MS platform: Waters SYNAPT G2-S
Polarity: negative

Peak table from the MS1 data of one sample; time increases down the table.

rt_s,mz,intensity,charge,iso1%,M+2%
394,419.225,1.4e3,-,-,-
394,299.055,1.2e3,-,-,-
394,247.010,6.4e2,-,-,-
394,373.185,6.3e2,-,-,-
394,243.033,5.8e2,-,-,-
394,181.123,5.2e2,-,-,-
394,555.041,3.9e2,-,-,-
395,337.037,4.0e3,1,17,-
395,356.150,3.6e3,1,22,-
395,393.026,1.3e3,-,-,-
395,313.070,1.1e3,-,-,-
395,364.996,9.4e2,-,-,-
395,164.072,9.3e2,-,-,-
395,403.195,8.7e2,-,-,-
395,236.092,8.5e2,-,-,-
395,367.047,7.2e2,-,-,-
395,499.172,6.1e2,-,-,-
395,421.187,5.5e2,-,-,-
395,371.205,5.0e2,-,-,-
395,333.146,4.8e2,-,-,-
395,314.052,4.4e2,-,-,-
395,325.201,2.6e2,-,-,-
395,427.158,2.5e2,-,-,-
396,225.149,4.4e3,-,-,-
396,445.110,2.3e3,-,-,-
396,403.232,1.7e3,-,-,-
396,281.138,1.1e3,-,-,-
396,213.023,8.6e2,-,-,-
396,362.161,7.5e2,-,-,-
396,370.982,6.8e2,-,-,-
396,279.158,6.4e2,-,-,-
396,455.188,5.6e2,-,-,-
396,411.071,5.1e2,-,-,-
396,378.009,3.6e2,-,-,-
396,241.144,3.2e2,-,-,-
396,249.082,2.8e2,-,-,-
396,239.165,2.7e2,-,-,-
397,183.139,3.0e3,-,-,-
397,288.090,2.0e3,-,-,-
397,425.179,1.8e3,-,-,-
397,346.167,1.7e3,-,-,-
397,162.023,1.7e3,-,-,-
397,199.134,1.5e3,-,-,-
397,443.190,1.2e3,-,-,-
397,193.035,9.3e2,-,-,-
397,249.112,7.7e2,-,-,-
397,421.158,6.1e2,-,-,-
397,341.159,4.3e2,-,-,-
397,237.150,3.3e2,-,-,-
398,225.113,3.3e3,-,-,-
398,269.138,2.6e3,1,14,-
398,266.138,1.6e3,-,-,-
398,314.104,1.2e3,-,-,-
398,251.129,1.0e3,-,-,-
398,265.110,8.7e2,-,-,-
398,319.026,6.7e2,-,-,-
398,395.202,3.9e2,-,-,-
398,283.060,3.4e2,-,-,-
399,270.170,4.1e3,1,14,-
399,351.146,3.2e3,-,-,-
399,513.136,2.2e3,1,29,-
399,288.126,1.7e3,-,-,-
399,459.090,1.6e3,-,-,-
399,345.227,1.5e3,-,-,-
399,362.067,1.0e3,-,-,-
399,497.072,7.9e2,-,-,-
399,358.131,7.7e2,-,-,-
399,423.204,6.5e2,-,-,-
399,297.039,5.6e2,-,-,-
399,259.027,4.4e2,-,-,-
399,153.019,3.4e2,-,-,-
399,460.231,3.2e2,-,-,-
399,317.032,2.6e2,-,-,-
400,157.123,2.1e3,-,-,-
400,271.154,1.6e3,-,-,-
400,365.158,1.0e3,-,-,-
400,297.169,9.9e2,-,-,-
400,451.157,6.3e2,-,-,-
400,269.101,5.6e2,-,-,-
400,283.024,3.8e2,-,-,-
400,178.050,2.3e2,-,-,-
401,254.139,3.0e3,-,-,-
401,283.118,1.8e3,1,23,-
401,327.107,1.3e3,-,-,-
401,152.011,3.2e2,-,-,-
401,257.082,2.6e2,-,-,-
401,383.024,2.5e2,-,-,-
402,238.108,2.8e3,-,-,-
402,267.159,1.4e3,-,-,-
402,404.172,1.2e3,-,-,-
402,483.215,1.1e3,-,-,-
402,362.143,1.0e3,-,-,-
402,509.235,7.5e2,-,-,-
402,263.127,7.2e2,-,-,-
402,475.122,6.5e2,-,-,-
402,407.170,6.3e2,-,-,-
402,472.978,5.4e2,-,-,-
402,383.205,3.9e2,-,-,-
402,418.219,3.5e2,-,-,-
403,212.129,4.0e3,-,-,-
403,242.176,3.3e3,-,-,-
403,197.154,2.4e3,-,-,-
403,305.160,2.0e3,-,-,-
403,375.013,1.6e3,1,21,-
403,417.209,1.4e3,-,-,-
403,265.143,1.4e3,-,-,-
403,307.117,5.6e2,-,-,-
403,180.912,5.0e2,-,-,-
403,258.052,2.8e2,-,-,-
403,271.060,2.6e2,-,-,-
403,392.991,2.5e2,-,-,-
403,310.163,2.4e2,-,-,-
404,429.210,1.1e3,-,-,-
404,385.084,8.5e2,-,-,-
404,258.991,5.7e2,-,-,-
404,368.142,5.4e2,-,-,-
404,299.184,4.2e2,-,-,-
406,295.165,2.5e3,-,-,-
406,402.167,1.5e3,1,18,-
406,294.171,7.9e2,-,-,-
406,443.225,7.7e2,-,-,-
406,331.175,7.7e2,-,-,-
406,257.175,5.4e2,-,-,-
406,219.105,5.0e2,-,-,-
406,298.054,3.9e2,-,-,-
406,383.041,3.5e2,-,-,-
406,666.310,3.2e2,-,-,-
406,471.084,3.2e2,-,-,-
406,426.182,2.8e2,-,-,-
406,369.228,2.4e2,-,-,-
407,553.332,3.4e3,-,-,-
407,403.231,1.7e3,-,-,-
407,397.057,1.2e3,-,-,-
407,345.153,1.2e3,-,-,-
407,279.123,1.1e3,1,19,-
407,367.138,1.1e3,-,-,-
407,239.128,5.1e2,-,-,-
407,363.216,4.6e2,-,-,-
407,384.107,3.4e2,-,-,-
407,347.184,3.3e2,-,-,-
407,282.139,3.1e2,-,-,-
407,315.180,2.9e2,-,-,-
408,212.129,4.2e3,1,17,-
408,299.095,1.7e3,-,-,-
408,409.183,1.0e3,-,-,-
408,241.017,6.6e2,-,-,-
408,441.209,4.9e2,-,-,-
408,387.201,3.0e2,-,-,-
409,270.170,2.4e3,-,-,-
409,215.128,1.3e3,-,-,-
409,248.128,1.0e3,-,-,-
409,363.144,9.2e2,-,-,-
409,391.175,8.6e2,-,-,-
409,456.168,7.4e2,-,-,-
409,500.218,3.8e2,-,-,-
409,397.184,3.7e2,-,-,-
409,509.266,3.2e2,-,-,-
409,388.178,3.0e2,-,-,-
409,455.229,2.6e2,-,-,-
409,339.177,2.5e2,-,-,-
409,527.084,2.4e2,-,-,-
409,258.039,2.3e2,-,-,-
410,341.158,4.3e3,-,-,-
410,255.159,2.7e3,-,-,-
410,257.082,2.3e3,-,-,-
410,328.120,1.8e3,-,-,-
410,381.188,8.0e2,-,-,-
410,397.218,7.5e2,-,-,-
410,925.470,7.4e2,-,-,-
410,300.127,7.3e2,-,-,-
410,377.174,6.2e2,-,-,-
410,251.127,4.6e2,-,-,-
411,544.290,2.1e3,1,29,-
411,294.109,2.0e3,-,-,-
411,213.150,1.5e3,-,-,-
411,454.151,1.3e3,-,-,-
411,330.136,1.3e3,-,-,-
411,162.022,7.7e2,-,-,-
411,381.026,4.7e2,-,-,-
411,602.220,3.3e2,-,-,-
411,247.100,3.2e2,-,-,-
411,313.061,2.6e2,-,-,-
411,311.152,2.6e2,-,-,-
412,356.151,7.4e2,-,-,-
412,487.193,4.9e2,-,-,-
412,276.126,4.0e2,-,-,-
412,169.123,3.8e2,-,-,-
412,216.909,3.6e2,-,-,-
413,201.113,1.5e3,-,-,-
413,955.442,1.1e3,1,41,-
413,429.245,8.1e2,-,-,-
413,449.217,6.9e2,-,-,-
413,554.100,4.0e2,-,-,-
413,294.132,3.9e2,-,-,-
413,264.123,3.7e2,-,-,-
414,300.124,1.5e3,-,-,-
414,331.174,1.5e3,-,-,-
414,413.216,8.6e2,-,-,-
414,239.165,6.7e2,-,-,-
414,130.087,5.5e2,-,-,-
